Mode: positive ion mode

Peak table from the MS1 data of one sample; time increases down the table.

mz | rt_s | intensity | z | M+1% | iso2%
163.947 | 174 | 4.1e0 | - | - | -
360.215 | 175 | 1.3e1 | - | - | -
139.993 | 175 | 4.5e0 | - | - | -
100.509 | 175 | 1.1e1 | - | - | -
126.959 | 175 | 7.1e0 | - | - | -
115.965 | 176 | 1.5e1 | - | - | -
100.014 | 176 | 5.1e0 | - | - | -
143.961 | 176 | 1.0e1 | - | - | -
130.008 | 177 | 7.1e0 | - | - | -
112.514 | 178 | 3.0e0 | - | - | -
126.950 | 178 | 2.0e0 | - | - | -
149.963 | 179 | 7.1e0 | - | - | -
112.961 | 180 | 1.0e1 | - | - | -
112.514 | 180 | 3.0e0 | - | - | -
171.994 | 180 | 1.3e1 | - | - | -
261.135 | 180 | 8.1e0 | - | - | -
110.020 | 181 | 9.1e0 | - | - | -
102.093 | 181 | 9.8e0 | - | - | -
239.150 | 182 | 1.2e1 | - | - | -
201.013 | 182 | 4.1e0 | - | - | -
156.965 | 182 | 1.2e1 | - | - | -
278.913 | 182 | 2.0e0 | - | - | -
102.013 | 183 | 4.5e0 | - | - | -
151.954 | 184 | 3.0e0 | - | - | -
111.982 | 184 | 1.6e1 | - | - | -
231.174 | 185 | 2.6e1 | - | - | -
111.522 | 185 | 5.1e0 | - | - | -
236.146 | 186 | 1.7e1 | - | - | -
116.070 | 186 | 6.1e0 | - | - | -
145.928 | 187 | 1.0e1 | - | - | -
169.978 | 187 | 1.0e1 | - | - | -
117.941 | 187 | 9.9e0 | - | - | -
142.964 | 187 | 8.1e0 | - | - | -
236.934 | 187 | 7.1e0 | - | - | -
100.508 | 187 | 6.1e0 | - | - | -
110.019 | 188 | 1.6e1 | - | - | -
140.995 | 188 | 6.1e0 | - | - | -
129.037 | 188 | 3.0e0 | - | - | -
245.868 | 188 | 3.0e0 | - | - | -
114.973 | 189 | 1.3e1 | - | - | -
